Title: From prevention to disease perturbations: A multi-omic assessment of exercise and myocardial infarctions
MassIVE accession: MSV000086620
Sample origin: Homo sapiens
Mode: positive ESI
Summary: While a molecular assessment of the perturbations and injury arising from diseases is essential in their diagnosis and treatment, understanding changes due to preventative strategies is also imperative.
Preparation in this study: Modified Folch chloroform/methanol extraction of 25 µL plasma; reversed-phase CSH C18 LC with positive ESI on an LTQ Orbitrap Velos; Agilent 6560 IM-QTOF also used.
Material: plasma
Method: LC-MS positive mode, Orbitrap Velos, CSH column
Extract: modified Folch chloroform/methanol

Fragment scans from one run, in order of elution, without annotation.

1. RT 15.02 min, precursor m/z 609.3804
90.0535 5
107.9885 5
119.8410 4
135.0809 9
146.0155 5
153.1385 4
184.0732 100
185.0760 18
185.8110 4
214.8869 4
242.1808 4
307.1077 10
314.0524 4
327.0572 7
351.1494 6
363.1713 39
383.2643 4
419.2344 9
517.7841 6
560.6182 5

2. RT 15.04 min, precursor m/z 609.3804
184.0448 93
185.0859 9
283.1168 4
309.3402 5
363.2264 5
381.3903 5
419.2911 36
451.2900 8
469.4634 8
471.4359 5
475.3917 22
523.0523 4
524.2809 17
527.0322 7
535.8116 5
545.6666 5
548.7433 7
549.3908 16
550.8878 26
551.5425 59
552.5591 15
553.4587 11
565.5111 9
573.1868 8
590.5167 100
591.5095 95
592.5206 36
600.5073 4

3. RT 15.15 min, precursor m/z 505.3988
277.3296 16
318.3560 6
329.2711 10
332.0962 7
361.0967 10
362.0161 8
362.9503 13
378.2475 9
382.0915 7
385.1510 24
386.9536 16
400.3770 8
417.6552 9
419.8536 10
420.9031 13
422.8582 14
433.4549 16
444.7720 22
445.4784 19
446.9285 21
449.2594 7
461.0921 16
469.2809 23
475.5107 7
487.3713 71
488.4598 21
497.0253 100
497.7929 12

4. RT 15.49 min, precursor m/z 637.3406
255.0784 2
281.1303 5
311.1411 10
337.1929 6
353.1880 2
367.2037 16
368.2067 2
375.1124 6
385.2139 4
431.1747 39
432.1784 5
637.3422 100

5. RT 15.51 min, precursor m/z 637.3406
311.1391 4
337.1667 4
353.1859 5
367.2048 12
375.0897 41
385.2076 5
417.2267 4
431.1574 100
581.2427 6

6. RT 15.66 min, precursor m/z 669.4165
339.3797 6
545.5156 6
587.2054 5
611.3103 100
651.3342 22
652.4409 6
660.4722 7

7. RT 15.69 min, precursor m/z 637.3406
311.1424 5
337.1971 5
353.1682 6
367.1496 13
375.0859 43
385.1905 5
431.1438 100
579.5233 5
581.2260 19

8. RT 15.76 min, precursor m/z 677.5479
184.0734 100
185.0769 26
186.0776 10

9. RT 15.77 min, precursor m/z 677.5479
184.0173 100
185.0178 21
658.5267 10

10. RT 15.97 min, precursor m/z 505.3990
241.1943 6
273.9330 5
293.2376 4
317.2742 6
371.1003 6
381.2815 4
385.2560 5
387.6879 7
389.8937 4
393.0493 6
418.3608 5
419.9112 9
420.8333 10
445.1194 16
446.3691 23
447.2967 20
459.4289 8
469.1437 10
470.2512 9
477.3511 6
486.7758 19
487.5098 40
488.2314 16
496.8795 100
497.5564 10
500.3730 5

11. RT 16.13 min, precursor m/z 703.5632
184.0853 100
184.9919 21
684.5511 12
685.5590 4

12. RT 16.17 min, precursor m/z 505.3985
266.3288 5
317.1346 4
365.8647 5
370.7381 9
393.1724 7
400.4530 5
405.6546 5
423.2793 5
428.9671 5
433.4490 5
445.3388 22
446.2017 9
459.6665 8
473.4777 7
482.8141 8
486.5336 10
487.4953 71
488.4121 22
494.0435 14
496.8900 100

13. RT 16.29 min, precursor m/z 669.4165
611.3753 100

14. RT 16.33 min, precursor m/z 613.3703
444.1811 9
445.1838 10
499.2418 5
500.2433 47
501.2461 100
556.3077 5
557.3095 26

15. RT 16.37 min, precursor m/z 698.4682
517.5448 6
518.6113 5
611.4193 100
638.5455 38
639.5187 38
681.5390 8

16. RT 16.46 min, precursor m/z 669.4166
287.2296 4
336.6877 4
437.3961 6
439.1858 9
483.4830 6
505.1920 5
506.8094 7
516.5516 4
522.4548 5
524.3506 4
544.6030 18
550.7352 9
555.4036 7
571.1742 5
581.5016 5
603.5333 5
606.4255 6
609.5240 8
611.5176 100
618.4608 6
624.3395 9
651.5472 21
652.7868 19
653.7941 7
663.6150 5

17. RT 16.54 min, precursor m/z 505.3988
137.1022 6
267.9349 4
281.3417 8
282.1693 6
329.2307 4
347.2711 5
391.8964 5
403.2896 13
420.2443 7
421.0776 9
433.4844 27
435.3465 6
445.1284 25
447.2979 12
451.4559 7
457.8849 10
461.6855 7
463.2883 13
470.2792 4
472.5216 4
486.5603 22
487.3661 48
488.2508 31
496.7965 100
497.4751 35
498.9889 4
502.4294 7

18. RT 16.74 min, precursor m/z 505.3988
133.1704 4
249.2622 10
266.9747 10
299.2407 6
329.3412 5
344.1711 4
349.2032 10
350.2806 5
377.9332 5
431.2683 5
433.2693 15
443.4333 5
445.2066 21
446.2056 6
447.3668 9
459.3274 4
460.4536 6
473.3717 7
475.2852 4
486.0467 6
487.4555 40
488.4388 25
496.7988 100
497.5208 19

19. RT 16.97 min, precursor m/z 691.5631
184.0445 100
185.0107 21
672.5256 13

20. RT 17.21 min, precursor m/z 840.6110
183.9921 29
478.3732 6
524.2752 4
655.6458 8
657.4821 16
781.4620 77
782.5968 71
802.5137 100
803.4764 14

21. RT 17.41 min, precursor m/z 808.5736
184.0612 100
185.0373 19
748.5582 15
749.5386 6

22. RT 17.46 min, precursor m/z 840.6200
124.9993 4
146.9817 20
184.0732 100
227.2005 5
250.0008 4
502.3293 16
657.4863 36

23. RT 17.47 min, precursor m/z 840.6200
184.1468 10
502.3326 16
657.5955 21
729.3975 4
742.4516 5
778.6797 5
780.6162 32
781.5516 100
782.6313 40
804.5628 18
805.6290 13
822.5931 4

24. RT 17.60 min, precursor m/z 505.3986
265.3146 9
310.0723 4
361.7159 5
378.0361 6
386.9652 6
388.2122 6
395.2755 5
411.0452 6
423.1931 5
433.4071 12
445.2790 25
446.3885 8
447.2669 13
449.3025 9
459.4699 8
461.3245 7
462.1104 5
469.3387 11
475.2885 6
480.6625 5
487.2951 69
488.2672 25
488.9718 5
496.8350 100
497.5334 19
500.1054 5

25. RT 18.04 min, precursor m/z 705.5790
184.0378 100
185.0132 19
686.5857 14

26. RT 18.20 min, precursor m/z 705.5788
184.0501 100
185.0468 18
686.6564 14

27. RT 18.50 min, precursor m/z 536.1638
147.0658 23
149.0450 38
221.0846 13
223.0638 8
281.0513 100
299.0620 42
326.9662 19
341.0180 15
344.9768 15
359.0288 7
415.0371 29

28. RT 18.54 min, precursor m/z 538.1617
147.0656 35
149.0448 60
149.0621 10
150.0437 7
151.0415 15
221.0844 16
222.0855 5
223.0658 11
224.0639 5
225.0591 6
281.0511 97
282.0515 44
283.0483 100
299.0614 40
300.0620 20
301.0589 46
326.9652 9
327.9654 7
328.9630 23
341.0182 9
342.0180 7
343.0153 20
344.9761 5
346.9742 14
361.0265 9
415.0359 11
416.0373 16
417.0350 80

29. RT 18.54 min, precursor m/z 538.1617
281.0663 9
282.0407 5
283.0488 11
505.1048 41
520.2776 14
521.1409 100

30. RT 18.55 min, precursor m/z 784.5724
184.0260 100
185.0069 46
186.0214 50
187.0179 14
645.4564 38
743.5126 50

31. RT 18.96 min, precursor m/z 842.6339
184.0514 11
782.6574 6
783.5286 47
784.6042 100

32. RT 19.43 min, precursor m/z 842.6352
184.0558 16
550.3330 5
782.5846 30
783.5432 86
784.5983 100

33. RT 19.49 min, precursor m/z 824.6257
184.1257 42
185.1064 5
462.4611 6
641.5344 8
683.6737 6
764.6180 13
765.4804 100
766.6802 47
788.6687 4
795.7861 4

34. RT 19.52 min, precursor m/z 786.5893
184.0363 100
185.0240 23
185.9990 7
367.1554 5
743.5327 11

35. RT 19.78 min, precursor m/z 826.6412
184.0390 38
464.3077 9
507.5184 5
643.5847 7
741.5009 5
767.4390 100
768.5271 38
790.6513 5
791.6058 8
794.6637 4
796.8000 5
808.7455 6

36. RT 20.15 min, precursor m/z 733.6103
184.0766 100
185.0381 16
714.6250 16

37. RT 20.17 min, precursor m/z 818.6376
184.0387 64
758.5827 6
759.6005 10
760.6542 100

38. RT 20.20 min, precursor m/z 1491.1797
731.6245 57
732.6320 5
760.6484 81
761.5771 8
774.6564 9
943.7258 100
944.6918 9

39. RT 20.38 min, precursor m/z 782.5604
146.9818 50
184.0734 100
185.0769 4
577.5187 22
578.5225 7
599.5005 30
600.5046 9
723.4936 8

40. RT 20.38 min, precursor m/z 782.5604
184.0873 12
599.5416 18
723.5240 100

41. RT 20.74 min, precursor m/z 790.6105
124.9996 5
184.0732 100
185.0767 42
186.0775 45
187.0809 10

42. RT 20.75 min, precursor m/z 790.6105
184.0338 100
185.0429 46
186.0486 44
187.0386 12

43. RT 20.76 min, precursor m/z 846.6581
184.0107 100
787.5414 17
788.5632 25
808.5739 40

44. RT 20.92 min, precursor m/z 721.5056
184.0732 100
185.0768 21
186.0777 9
280.2995 15
281.3026 12

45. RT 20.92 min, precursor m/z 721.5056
184.0663 100
185.0979 24
186.1395 7
280.3174 43
575.6459 5
596.5645 8
597.5433 15
663.4773 12

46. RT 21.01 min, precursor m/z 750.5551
119.0854 4
146.9818 8
184.0732 100
185.0768 22
186.0776 9
203.1794 5
292.2995 4
359.2579 9
361.2735 21
390.2765 22

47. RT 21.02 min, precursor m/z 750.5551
184.0576 44
185.0891 7
359.3515 7
361.3464 9
390.2951 100
392.2999 28
609.5768 5
625.5917 29
626.5783 22
707.5862 6
732.6108 16

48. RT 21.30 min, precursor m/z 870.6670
811.6378 11
812.6685 100

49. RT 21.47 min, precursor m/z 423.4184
331.3922 5
349.4150 12
351.3809 4
369.3853 100

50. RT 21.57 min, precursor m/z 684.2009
147.0657 11
149.0449 19
207.0325 11
221.0844 40
223.0636 5
225.0430 17
239.0951 7
266.2844 6
266.9990 11
281.0512 18
285.0097 11
299.0617 7
341.0177 100
355.0702 53
359.0285 43
400.9847 15
429.0884 32
475.0031 7

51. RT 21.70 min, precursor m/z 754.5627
361.3542 31
362.2947 38
363.2898 5
393.2646 100
394.1313 17
735.5449 40
736.5380 11
